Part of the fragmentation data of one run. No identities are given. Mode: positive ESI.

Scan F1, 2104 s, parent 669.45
[151.0160,11%] [157.1223,43%] [159.1378,9%] [169.0262,12%] [171.1380,58%] [175.1330,100%] [176.1364,7%] [177.1123,4%] [195.0422,7%] [199.1692,64%] [200.1720,8%] [213.0525,8%] [227.2007,7%] [233.1749,42%] [251.1857,9%] [299.0619,22%] [309.2264,9%] [359.0289,7%]

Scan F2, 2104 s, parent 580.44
[125.0001,6%] [133.0862,10%] [169.0262,5%] [171.1380,86%] [172.1414,11%] [175.1331,5%] [199.1694,100%] [200.1726,13%] [255.2322,6%] [257.0777,3%] [299.0614,10%] [307.2637,4%] [495.8352,3%]

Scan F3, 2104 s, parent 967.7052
[149.0236,11%] [157.1223,61%] [159.1377,14%] [169.0260,68%] [173.0596,23%] [175.0753,12%] [175.1329,100%] [176.1362,9%] [177.1126,14%] [195.0815,10%] [213.0524,17%] [233.1748,26%] [281.0509,10%] [285.0094,12%] [299.0616,85%] [300.0624,23%] [307.2635,17%] [581.2399,12%]

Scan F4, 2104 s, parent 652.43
[151.0154,20%] [157.1222,50%] [159.1380,13%] [169.0258,19%] [171.1380,38%] [173.1175,11%] [175.1330,100%] [176.1359,14%] [199.1695,40%] [233.1745,45%] [291.2165,13%] [299.0612,20%] [307.2621,13%] [309.2259,6%] [367.2691,9%] [525.1790,47%] [581.2422,82%] [637.3038,12%]

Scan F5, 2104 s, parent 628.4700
[133.0860,27%] [151.0154,10%] [157.1224,12%] [169.0259,16%] [175.1329,24%] [177.1122,8%] [213.0518,5%] [223.0629,4%] [227.2004,100%] [228.2038,16%] [233.1746,8%] [257.0784,4%] [285.0089,5%] [299.0615,31%] [300.0625,5%] [301.0595,4%] [307.2630,12%] [355.0694,11%]

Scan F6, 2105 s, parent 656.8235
[157.1223,46%] [175.1331,100%] [227.2004,75%] [233.1745,41%] [259.1690,29%] [267.1215,16%] [269.2480,12%] [291.2159,13%] [299.0612,39%] [300.0621,13%] [307.2630,22%] [323.1852,16%] [447.2917,14%] [525.1782,16%] [526.1835,23%] [581.2446,20%] [582.2466,47%] [621.4168,13%]

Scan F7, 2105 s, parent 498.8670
[151.0153,18%] [157.1224,21%] [169.0260,32%] [175.1330,45%] [177.1122,13%] [184.0737,22%] [199.1691,17%] [213.0520,13%] [227.2005,100%] [228.2038,50%] [233.1746,15%] [257.0781,14%] [264.0659,10%] [283.2624,10%] [304.0963,11%] [307.2634,10%] [362.1400,13%] [381.8014,11%]

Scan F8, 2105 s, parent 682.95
[151.0155,37%] [157.1223,41%] [169.0260,34%] [175.1329,100%] [177.1122,14%] [233.1746,57%] [264.0655,16%] [285.0091,15%] [291.2161,13%] [299.0615,78%] [300.0620,22%] [307.2630,28%] [355.0697,12%] [359.0281,34%] [362.1389,20%] [505.3349,13%] [621.4196,13%] [679.4629,13%]

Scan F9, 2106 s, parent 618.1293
[133.0860,50%] [135.0806,17%] [151.0156,15%] [157.1223,32%] [169.0260,28%] [175.1330,66%] [177.1123,11%] [213.0521,12%] [233.1746,26%] [239.1067,100%] [240.1103,13%] [257.0775,8%] [281.1534,12%] [295.1688,16%] [299.0615,57%] [300.0619,15%] [301.0612,9%] [307.2630,18%]

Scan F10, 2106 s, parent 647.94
[142.0508,7%] [151.0155,26%] [157.1224,51%] [159.1377,12%] [169.0264,32%] [175.1330,100%] [176.1366,8%] [177.1119,20%] [213.0520,17%] [233.1744,23%] [257.0787,19%] [299.0619,41%] [300.0613,8%] [301.0602,5%] [307.2635,32%] [345.1311,5%] [389.1554,7%] [498.3952,15%]

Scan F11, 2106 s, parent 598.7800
[133.0861,49%] [147.1018,6%] [157.1224,35%] [175.1331,69%] [177.1124,9%] [219.1744,12%] [227.2005,33%] [228.2045,6%] [233.1747,28%] [255.2317,98%] [256.2352,16%] [285.0080,9%] [299.0616,100%] [300.0627,31%] [301.0605,19%] [307.2625,29%] [313.2732,10%] [355.0699,8%]

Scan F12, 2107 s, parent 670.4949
[151.0159,5%] [157.1223,39%] [159.1376,10%] [169.0258,5%] [171.1378,27%] [175.1329,100%] [176.1363,5%] [199.1689,36%] [200.1727,5%] [227.2004,48%] [233.1746,43%] [234.1782,4%] [251.1844,10%] [257.0769,4%] [291.2168,10%] [299.0622,12%] [307.2626,4%] [309.2257,5%]

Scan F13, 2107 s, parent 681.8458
[151.0155,35%] [157.1225,37%] [169.0261,36%] [175.1330,100%] [176.1367,12%] [177.1122,15%] [213.0522,12%] [233.1747,47%] [264.0658,15%] [285.0082,13%] [291.2165,13%] [299.0615,80%] [300.0625,23%] [304.0959,13%] [307.2631,24%] [359.0284,26%] [362.1389,16%] [621.4180,12%]

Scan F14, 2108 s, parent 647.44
[142.0507,18%] [151.0157,44%] [157.1223,45%] [159.1378,8%] [164.0638,8%] [169.0262,58%] [175.1330,100%] [177.1128,22%] [195.0414,10%] [213.0523,28%] [233.1748,34%] [257.0783,26%] [299.0613,45%] [300.0615,17%] [301.1031,10%] [307.2625,22%] [389.1558,11%] [498.3936,24%]

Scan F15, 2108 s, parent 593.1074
[125.0001,72%] [133.0861,86%] [157.1224,42%] [169.0261,67%] [175.1331,90%] [213.0522,23%] [233.1747,30%] [239.0948,29%] [257.0782,27%] [269.2470,27%] [285.0096,98%] [286.0093,25%] [299.0618,100%] [300.0627,25%] [307.2628,23%] [355.0700,55%] [356.0699,21%] [473.1814,37%]

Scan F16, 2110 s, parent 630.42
[133.0860,33%] [149.0236,8%] [151.0155,14%] [157.1223,34%] [159.1382,8%] [169.0261,15%] [175.1330,72%] [176.1364,7%] [223.0635,7%] [227.2005,100%] [228.2040,17%] [233.1745,31%] [285.0085,9%] [299.0615,45%] [300.0620,11%] [301.0589,7%] [307.2630,12%] [355.0686,16%]

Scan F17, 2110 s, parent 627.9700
[133.0861,26%] [151.0158,9%] [157.1223,8%] [169.0260,12%] [171.1377,9%] [175.1330,19%] [177.1123,7%] [199.1689,11%] [200.1725,6%] [213.0519,4%] [227.2005,100%] [228.2040,14%] [233.1748,6%] [257.0783,5%] [299.0615,22%] [300.0625,6%] [307.2632,9%] [355.0703,7%]

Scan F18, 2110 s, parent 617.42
[133.0860,74%] [135.0806,18%] [151.0155,37%] [157.1223,26%] [169.0261,49%] [175.1330,54%] [177.1123,16%] [195.0416,12%] [213.0520,21%] [227.2007,14%] [233.1745,27%] [239.1066,100%] [257.0784,19%] [295.1694,14%] [299.0617,72%] [300.0629,20%] [301.0594,12%] [307.2632,17%]

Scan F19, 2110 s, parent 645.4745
[142.0509,13%] [151.0157,37%] [157.1225,53%] [164.0637,8%] [169.0261,57%] [175.1329,100%] [177.1122,16%] [195.0421,15%] [213.0517,17%] [233.1750,34%] [257.0786,18%] [299.0605,16%] [300.0604,12%] [301.0569,9%] [307.2626,12%] [333.7983,7%] [345.1300,12%] [618.5462,9%]

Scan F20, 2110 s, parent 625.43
[133.0860,35%] [143.1066,7%] [151.0155,13%] [157.1222,14%] [169.0262,25%] [171.1380,84%] [172.1411,10%] [175.1329,28%] [177.1122,10%] [199.1692,100%] [200.1728,14%] [213.0520,11%] [227.2003,16%] [233.1742,8%] [257.0781,9%] [299.0611,21%] [301.1041,7%] [307.2628,9%]

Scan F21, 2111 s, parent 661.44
[142.0508,18%] [151.0156,68%] [157.1224,16%] [169.0261,100%] [175.1331,47%] [177.1121,27%] [195.0417,20%] [213.0525,31%] [233.1750,21%] [257.0782,25%] [299.0615,84%] [300.0630,20%] [301.0600,11%] [301.1037,14%] [304.0954,11%] [307.2627,23%] [362.1375,17%] [363.1421,12%]

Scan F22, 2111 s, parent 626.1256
[133.0860,26%] [143.1067,6%] [151.0156,7%] [157.1225,16%] [169.0260,12%] [171.1380,60%] [172.1416,9%] [175.1329,32%] [177.1123,8%] [199.1693,73%] [200.1729,13%] [227.2005,100%] [233.1748,11%] [255.2309,7%] [257.0783,5%] [299.0614,24%] [300.0615,5%] [307.2624,8%]

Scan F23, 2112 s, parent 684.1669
[151.0155,34%] [157.1224,45%] [169.0261,36%] [175.1330,97%] [177.1125,18%] [227.2003,23%] [233.1748,41%] [255.2318,33%] [264.0656,21%] [285.0087,25%] [299.0616,100%] [300.0620,30%] [301.0592,18%] [304.0961,17%] [307.2631,31%] [355.0695,21%] [359.0282,47%] [362.1389,30%]

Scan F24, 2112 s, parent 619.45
[133.0860,41%] [135.0806,15%] [151.0154,17%] [157.1223,22%] [169.0262,26%] [175.1330,49%] [177.1122,13%] [213.0526,9%] [233.1743,16%] [239.1066,100%] [240.1103,17%] [257.0779,7%] [281.1528,12%] [295.1687,21%] [299.0616,50%] [300.0618,16%] [301.0612,11%] [307.2632,24%]

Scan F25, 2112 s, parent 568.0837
[123.1172,12%] [133.0860,24%] [157.1223,16%] [175.1330,26%] [199.1695,9%] [227.2005,100%] [228.2042,13%] [233.1748,9%] [255.2314,21%] [269.2473,20%] [283.2630,23%] [299.0617,20%] [340.3208,88%] [341.3243,19%] [407.8174,9%] [425.8279,19%] [481.8157,9%] [566.4329,12%]

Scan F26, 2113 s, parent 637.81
[133.0860,75%] [151.0155,55%] [157.1222,28%] [169.0260,57%] [175.1329,73%] [177.1121,20%] [213.0521,26%] [233.1745,29%] [239.1064,41%] [257.0786,20%] [299.0615,53%] [337.0233,43%] [393.0858,44%] [469.1174,28%] [525.1802,100%] [526.1835,25%] [581.2428,92%] [582.2460,29%]

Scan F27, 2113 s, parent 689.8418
[149.0234,14%] [151.0155,31%] [157.1224,33%] [169.0261,43%] [175.1330,76%] [177.1124,20%] [195.0418,14%] [213.0525,18%] [233.1746,32%] [257.0783,17%] [259.1692,81%] [260.1725,14%] [299.0616,100%] [300.0621,28%] [301.0595,17%] [301.1043,13%] [307.2628,27%] [362.1387,16%]

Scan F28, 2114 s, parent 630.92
[133.0860,40%] [151.0154,28%] [157.1223,40%] [159.1379,9%] [169.0260,22%] [175.1330,100%] [176.1362,10%] [177.1129,10%] [227.2005,73%] [228.2039,21%] [233.1746,37%] [285.0082,11%] [291.2160,10%] [299.0612,57%] [300.0620,17%] [301.0576,10%] [307.2627,14%] [355.0693,22%]

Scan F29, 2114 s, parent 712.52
[151.0155,4%] [169.0261,4%] [171.1380,85%] [172.1413,10%] [199.1693,100%] [200.1726,14%] [227.2004,9%] [299.0616,20%] [300.0621,5%] [301.0596,3%] [307.2631,4%] [710.5789,3%]

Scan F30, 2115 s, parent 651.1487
[151.0158,11%] [157.1224,44%] [158.1255,4%] [159.1379,10%] [169.0262,11%] [171.1379,37%] [175.1329,100%] [176.1360,10%] [199.1692,30%] [233.1747,45%] [234.1773,4%] [257.0777,4%] [291.2156,9%] [299.0621,23%] [307.2636,20%] [308.2666,4%] [309.2273,9%] [632.5460,7%]

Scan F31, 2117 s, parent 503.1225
[151.0158,20%] [157.1225,35%] [169.0259,46%] [175.1330,100%] [177.0885,25%] [177.1123,18%] [213.0526,16%] [233.1748,41%] [264.0658,15%] [283.2638,22%] [299.0625,19%] [336.8020,17%] [359.0268,21%] [362.1396,19%] [375.1719,47%] [418.9940,15%] [426.7984,33%] [431.2341,16%]

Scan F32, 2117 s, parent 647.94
[142.0507,38%] [151.0155,100%] [157.1222,47%] [169.0262,100%] [175.1330,75%] [177.1122,40%] [186.0774,9%] [195.0418,29%] [213.0524,37%] [233.1745,33%] [257.0781,37%] [285.0086,9%] [299.0619,74%] [300.0628,9%] [301.1041,25%] [307.2630,72%] [345.1296,11%] [498.3933,13%]

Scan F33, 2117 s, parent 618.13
[133.0861,80%] [135.0806,15%] [142.0504,12%] [151.0156,41%] [157.1226,29%] [169.0260,58%] [175.1330,58%] [177.1120,21%] [195.0418,13%] [213.0523,22%] [233.1745,29%] [239.1067,100%] [257.0789,16%] [295.1693,15%] [299.0617,70%] [300.0622,20%] [301.0605,13%] [307.2627,17%]

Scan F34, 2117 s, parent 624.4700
[133.0860,44%] [142.0506,8%] [143.1067,9%] [151.0155,20%] [157.1226,10%] [169.0262,31%] [171.1380,91%] [172.1415,10%] [175.1330,24%] [177.1123,14%] [199.1693,100%] [200.1725,15%] [213.0525,14%] [227.2004,15%] [233.1749,8%] [257.0781,14%] [299.0617,23%] [301.1041,10%]

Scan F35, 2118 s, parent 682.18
[151.0158,13%] [157.1225,35%] [169.0257,16%] [175.1329,100%] [176.1363,9%] [233.1745,43%] [285.0101,9%] [291.2162,10%] [299.0614,43%] [300.0617,11%] [307.2625,9%] [359.0273,9%] [362.1397,14%] [447.2928,11%] [505.3345,12%] [563.3746,13%] [621.4159,10%] [679.4612,17%]

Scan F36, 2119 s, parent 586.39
[125.0001,19%] [133.0861,28%] [151.0157,6%] [157.1222,7%] [169.0260,15%] [173.0593,3%] [175.1333,14%] [177.1123,5%] [213.0526,5%] [227.2006,100%] [228.2039,17%] [233.1747,4%] [257.0778,3%] [299.0617,20%] [300.0615,4%] [301.0591,4%] [307.2634,8%] [313.2740,6%]

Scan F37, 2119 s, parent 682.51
[151.0155,32%] [157.1227,47%] [169.0257,31%] [175.1329,100%] [177.1120,17%] [202.0928,14%] [233.1750,37%] [257.0793,8%] [264.0647,20%] [285.0094,18%] [299.0614,99%] [300.0616,21%] [301.0592,10%] [304.0974,16%] [307.2625,8%] [355.0694,16%] [359.0290,18%] [362.1399,27%]

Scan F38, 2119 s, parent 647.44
[142.0509,27%] [151.0157,53%] [157.1224,44%] [159.1381,8%] [164.0639,18%] [169.0260,58%] [175.1330,100%] [177.1122,22%] [195.0420,27%] [213.0518,26%] [233.1744,24%] [257.0786,24%] [299.0616,60%] [300.0633,9%] [301.0585,9%] [301.1034,16%] [307.2626,20%] [345.1312,10%]

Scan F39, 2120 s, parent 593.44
[125.0001,99%] [133.0861,97%] [151.0155,33%] [157.1224,34%] [169.0260,71%] [175.1331,64%] [177.1125,23%] [213.0520,31%] [233.1746,30%] [239.0945,27%] [257.0786,27%] [285.0094,100%] [286.0101,21%] [299.0614,94%] [300.0622,26%] [301.1025,21%] [355.0700,51%] [473.1823,32%]

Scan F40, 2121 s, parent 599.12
[133.0861,40%] [157.1223,26%] [175.1331,48%] [177.1123,9%] [219.1747,9%] [227.2006,36%] [233.1749,23%] [255.2318,60%] [256.2356,10%] [285.0075,10%] [299.0617,100%] [300.0622,25%] [301.0604,19%] [307.2631,26%] [313.2748,10%] [341.3045,15%] [355.3203,26%] [597.4323,11%]

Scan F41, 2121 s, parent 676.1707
[157.1223,38%] [159.1382,9%] [173.1171,8%] [175.1330,100%] [176.1362,11%] [233.1746,50%] [267.1222,12%] [291.2163,15%] [299.0616,26%] [300.0627,7%] [309.2260,8%] [323.1840,8%] [367.2682,10%] [415.1768,8%] [447.2931,7%] [505.3355,13%] [563.3759,8%] [621.4163,8%]

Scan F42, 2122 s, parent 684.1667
[151.0158,11%] [157.1225,46%] [159.1379,13%] [169.0260,12%] [175.1329,100%] [176.1362,14%] [177.1123,9%] [233.1751,40%] [255.2315,13%] [299.0620,48%] [300.0620,12%] [307.2622,12%] [359.0291,19%] [362.1387,11%] [447.2917,10%] [505.3327,14%] [563.3749,11%] [679.4607,15%]

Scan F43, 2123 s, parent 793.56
[169.0260,100%] [170.0292,5%] [175.1333,11%] [177.1124,15%] [213.0521,37%] [231.0622,5%] [257.0786,18%] [285.0092,6%] [299.0613,39%] [300.0609,10%] [301.0581,7%] [301.1036,8%] [307.2622,6%] [353.2087,9%] [382.2330,10%]

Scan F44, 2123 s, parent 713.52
[171.1380,93%] [172.1413,11%] [175.1331,3%] [199.1693,100%] [200.1727,16%] [227.2006,5%] [283.2632,5%] [299.0616,10%] [300.0614,3%]

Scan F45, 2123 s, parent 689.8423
[151.0155,9%] [157.1225,41%] [159.1382,8%] [169.0262,12%] [175.1329,100%] [176.1361,12%] [233.1747,44%] [251.1846,4%] [259.1693,4%] [285.0089,4%] [291.2169,7%] [299.0613,28%] [300.0621,4%] [301.0590,3%] [307.2634,4%] [309.2280,6%] [362.1388,4%] [367.2683,4%]

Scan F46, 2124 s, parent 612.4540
[133.0651,15%] [133.0860,29%] [157.1223,27%] [175.1330,64%] [227.2005,100%] [228.2041,12%] [233.1743,22%] [239.0947,10%] [255.2318,15%] [285.0091,28%] [299.0616,67%] [300.0624,18%] [301.0592,12%] [307.2627,21%] [313.2736,12%] [355.0695,30%] [356.0695,13%] [579.5358,11%]

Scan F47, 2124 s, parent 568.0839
[123.1171,12%] [133.0860,22%] [157.1225,15%] [175.1329,25%] [227.2005,100%] [228.2039,12%] [233.1744,6%] [255.2319,13%] [269.2473,32%] [270.2509,5%] [283.2628,23%] [299.0615,21%] [300.0628,6%] [307.2630,6%] [340.3209,87%] [341.3243,21%] [425.8265,11%] [566.4322,6%]

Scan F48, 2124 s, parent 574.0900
[125.0000,95%] [133.0860,100%] [151.0155,29%] [157.1225,30%] [169.0261,80%] [175.1329,59%] [177.1125,21%] [213.0521,32%] [227.2005,18%] [233.1741,21%] [257.0785,23%] [299.0616,51%] [301.1042,20%] [307.2626,17%] [382.2349,16%] [468.3845,23%] [469.3872,17%] [554.4397,18%]

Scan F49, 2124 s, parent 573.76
[125.0001,92%] [133.0860,100%] [151.0155,25%] [157.1224,31%] [169.0261,72%] [175.1330,52%] [177.1120,21%] [213.0523,26%] [227.2005,18%] [233.1744,18%] [255.2328,16%] [257.0784,30%] [299.0616,48%] [301.1043,17%] [468.3840,32%] [469.3886,18%] [553.4365,30%] [554.4381,15%]

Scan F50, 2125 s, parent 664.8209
[141.8673,5%] [143.8754,4%] [157.1225,42%] [159.1385,6%] [175.1330,100%] [176.1364,6%] [203.2259,5%] [233.1752,32%] [234.0730,6%] [299.0618,35%] [325.7061,6%] [359.0266,12%] [612.7931,8%] [641.7327,7%]

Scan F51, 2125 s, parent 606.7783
[133.0860,85%] [151.0154,50%] [157.1225,23%] [169.0261,66%] [171.1380,94%] [175.1332,36%] [177.1123,22%] [195.0423,19%] [199.1692,100%] [213.0522,24%] [227.2000,17%] [257.0781,18%] [299.0613,63%] [300.0618,13%] [307.2628,74%] [308.2661,19%] [505.4159,56%] [564.4880,56%]

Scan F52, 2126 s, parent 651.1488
[151.0160,11%] [157.1222,43%] [169.0262,16%] [171.1380,45%] [175.1330,100%] [176.1357,14%] [199.1694,64%] [200.1722,12%] [233.1750,37%] [291.2163,11%] [299.0615,32%] [300.0610,11%] [307.2623,10%] [448.3634,19%] [456.4408,29%] [457.4440,9%] [632.5466,48%] [633.5487,26%]

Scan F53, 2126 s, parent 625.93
[133.0861,75%] [142.0509,20%] [151.0156,47%] [157.1225,12%] [169.0261,60%] [171.1380,94%] [172.1416,13%] [175.1331,26%] [177.1123,23%] [195.0419,21%] [199.1694,100%] [200.1727,16%] [213.0522,26%] [227.2007,60%] [257.0785,24%] [299.0620,25%] [301.1052,18%] [345.1307,13%]

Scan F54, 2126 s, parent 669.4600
[151.0154,7%] [157.1223,43%] [159.1379,9%] [169.0257,5%] [171.1379,46%] [172.1411,6%] [175.1329,100%] [176.1358,10%] [199.1692,53%] [200.1729,8%] [227.2001,8%] [233.1747,45%] [234.1780,5%] [251.1852,7%] [291.2160,9%] [299.0612,12%] [309.2266,6%] [367.2684,9%]

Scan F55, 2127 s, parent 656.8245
[157.1224,44%] [159.1376,11%] [175.1329,100%] [176.1366,12%] [227.2005,69%] [228.2040,12%] [233.1745,50%] [267.1226,15%] [291.2159,13%] [299.0614,62%] [300.0622,17%] [307.2644,14%] [323.1855,11%] [525.1806,23%] [526.1826,30%] [581.2426,33%] [582.2466,63%] [583.2512,16%]

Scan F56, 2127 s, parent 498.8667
[142.0507,8%] [151.0153,35%] [157.1224,26%] [169.0261,49%] [175.1329,68%] [177.1119,11%] [184.0733,13%] [195.0418,8%] [199.1689,11%] [213.0524,19%] [227.2005,100%] [228.2039,23%] [233.1745,16%] [257.0787,14%] [283.2626,9%] [299.0606,11%] [301.1040,8%] [381.7983,6%]

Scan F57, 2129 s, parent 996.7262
[149.0235,20%] [157.1225,51%] [159.1382,15%] [167.0704,15%] [169.0265,18%] [169.1013,11%] [173.0599,31%] [175.0753,15%] [175.1330,100%] [176.1364,11%] [177.1122,13%] [179.1069,11%] [233.1749,26%] [259.1689,13%] [285.0085,12%] [299.0616,87%] [300.0628,25%] [301.0595,13%]

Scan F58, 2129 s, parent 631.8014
[133.0861,53%] [149.0233,13%] [151.0156,30%] [157.1223,46%] [169.0260,28%] [175.1330,100%] [176.1365,12%] [177.1126,13%] [227.2007,21%] [228.2037,12%] [233.1745,37%] [285.0087,17%] [299.0616,99%] [300.0616,27%] [301.0591,15%] [307.2634,23%] [355.0695,27%] [355.3205,11%]

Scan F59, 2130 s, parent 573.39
[125.0001,100%] [133.0861,96%] [151.0155,34%] [157.1224,23%] [169.0261,85%] [175.1330,45%] [177.1122,23%] [195.0418,13%] [213.0524,32%] [233.1747,17%] [257.0784,33%] [299.0614,40%] [300.0627,13%] [301.1043,21%] [468.3834,31%] [469.3881,15%] [553.4368,19%] [571.4473,17%]

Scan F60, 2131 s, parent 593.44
[125.0001,100%] [133.0861,93%] [142.0509,22%] [151.0155,57%] [157.1225,14%] [169.0261,77%] [175.1331,25%] [177.1121,23%] [195.0417,20%] [213.0525,33%] [239.0948,16%] [257.0783,29%] [285.0093,54%] [299.0616,46%] [300.0623,14%] [301.1047,20%] [355.0692,20%] [473.1809,19%]

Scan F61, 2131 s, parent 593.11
[125.0001,100%] [133.0861,86%] [142.0506,22%] [151.0155,56%] [157.1225,19%] [169.0260,74%] [175.1330,34%] [177.1122,21%] [195.0419,21%] [213.0522,35%] [239.0946,16%] [257.0780,31%] [285.0094,46%] [299.0615,46%] [301.1042,20%] [345.1311,16%] [355.0695,25%] [473.1800,19%]

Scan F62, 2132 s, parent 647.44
[142.0509,30%] [151.0155,62%] [157.1222,52%] [164.0640,10%] [169.0261,70%] [175.1327,94%] [176.1361,11%] [177.1121,25%] [195.0419,29%] [213.0522,29%] [233.1749,29%] [257.0779,33%] [285.0103,9%] [299.0616,100%] [300.0611,26%] [301.1045,24%] [307.2621,25%] [345.1315,11%]

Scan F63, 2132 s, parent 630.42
[133.0861,30%] [149.0234,9%] [151.0156,17%] [157.1225,23%] [169.0261,18%] [175.1330,54%] [177.1125,7%] [227.2005,100%] [228.2040,21%] [233.1747,24%] [285.0082,7%] [299.0617,47%] [300.0621,14%] [301.0597,8%] [307.2633,9%] [355.0694,20%] [355.3204,7%] [356.0701,7%]

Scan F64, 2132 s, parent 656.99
[157.1224,49%] [159.1380,11%] [175.1330,100%] [227.2005,67%] [233.1747,50%] [267.1227,17%] [291.2166,12%] [299.0616,72%] [300.0626,19%] [307.2636,15%] [323.1851,15%] [337.0235,13%] [393.0859,16%] [525.1806,56%] [526.1833,41%] [581.2433,79%] [582.2463,83%] [583.2492,21%]

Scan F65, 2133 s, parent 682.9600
[151.0156,15%] [157.1225,47%] [159.1382,11%] [169.0260,12%] [173.1177,8%] [175.1328,100%] [176.1356,5%] [233.1745,36%] [251.1846,4%] [264.0652,4%] [281.0516,6%] [285.0093,5%] [291.2162,5%] [299.0616,35%] [300.0620,13%] [307.2624,4%] [359.0270,16%] [367.2672,4%]

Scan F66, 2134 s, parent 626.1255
[133.0861,42%] [142.0508,10%] [151.0156,22%] [157.1223,13%] [169.0261,27%] [171.1379,64%] [172.1414,8%] [175.1330,24%] [177.1123,11%] [195.0422,8%] [199.1693,80%] [200.1727,12%] [213.0526,10%] [227.2005,100%] [233.1745,7%] [257.0784,13%] [299.0619,23%] [301.1039,8%]

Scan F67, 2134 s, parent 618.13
[133.0860,66%] [135.0807,16%] [142.0506,15%] [151.0155,52%] [157.1223,16%] [169.0261,51%] [175.1330,28%] [177.1122,16%] [195.0421,20%] [213.0522,18%] [239.1065,100%] [257.0779,19%] [281.1531,12%] [295.1683,19%] [299.0616,50%] [300.0625,17%] [307.2631,13%] [355.3193,17%]

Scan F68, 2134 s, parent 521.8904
[148.0250,24%] [167.0555,13%] [169.0261,37%] [175.1330,33%] [184.0735,68%] [227.2005,100%] [233.1744,16%] [255.2316,14%] [257.0783,15%] [299.0616,47%] [300.0620,32%] [301.0592,26%] [359.0283,43%] [360.0287,19%] [407.8168,25%] [425.8271,50%] [443.8375,17%] [481.8166,39%]

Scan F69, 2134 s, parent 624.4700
[133.0861,35%] [142.0508,12%] [143.1068,8%] [151.0156,21%] [157.1224,8%] [169.0261,25%] [171.1380,89%] [172.1413,11%] [175.1329,16%] [177.1124,11%] [195.0417,8%] [199.1693,100%] [200.1728,15%] [213.0526,10%] [227.2005,15%] [257.0780,11%] [299.0616,26%] [300.0621,8%]

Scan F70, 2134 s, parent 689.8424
[151.0154,4%] [157.1223,44%] [158.1259,4%] [159.1379,10%] [169.0264,7%] [173.1171,7%] [175.1329,100%] [176.1367,11%] [233.1747,44%] [234.1783,3%] [251.1853,8%] [291.2161,8%] [299.0619,15%] [300.0638,4%] [309.2278,9%] [367.2689,4%]

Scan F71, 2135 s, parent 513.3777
[157.1226,39%] [169.0262,26%] [171.1381,11%] [175.1331,100%] [176.1361,12%] [184.0735,11%] [213.0522,14%] [227.1997,9%] [233.1744,33%] [257.0781,18%] [264.0642,9%] [299.0611,13%] [301.1039,22%] [304.0969,11%] [345.1308,14%] [362.1399,11%] [389.1581,9%] [497.3728,12%]

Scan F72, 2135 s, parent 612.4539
[133.0650,14%] [133.0861,28%] [149.0234,9%] [157.1224,25%] [175.1331,51%] [227.2006,100%] [228.2040,12%] [233.1751,23%] [255.2314,11%] [285.0094,27%] [299.0619,56%] [300.0628,17%] [301.0607,10%] [307.2632,16%] [311.1669,11%] [355.0699,21%] [356.0697,10%] [579.5318,10%]

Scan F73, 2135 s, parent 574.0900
[120.0378,15%] [125.0001,100%] [133.0861,84%] [142.0508,15%] [151.0155,39%] [157.1222,15%] [169.0261,82%] [175.1330,32%] [177.1121,25%] [195.0418,17%] [213.0523,30%] [233.1754,10%] [257.0781,27%] [299.0617,37%] [301.1040,15%] [307.2634,12%] [345.1310,11%] [382.2338,11%]

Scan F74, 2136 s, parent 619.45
[133.0860,43%] [135.0806,13%] [151.0156,23%] [157.1223,11%] [169.0260,27%] [175.1328,32%] [177.1125,10%] [195.0423,7%] [213.0515,9%] [233.1745,12%] [239.1064,100%] [240.1099,19%] [281.1533,14%] [295.1691,17%] [299.0617,45%] [300.0623,14%] [301.0592,8%] [307.2631,15%]

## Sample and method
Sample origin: Theonella swinhoei
MS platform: Q Exactive
Preparation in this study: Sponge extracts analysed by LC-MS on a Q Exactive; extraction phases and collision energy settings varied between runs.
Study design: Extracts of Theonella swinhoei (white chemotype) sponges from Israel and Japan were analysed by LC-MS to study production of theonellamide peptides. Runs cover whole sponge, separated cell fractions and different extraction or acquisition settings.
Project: Theonella swinhoei (white chemotype)
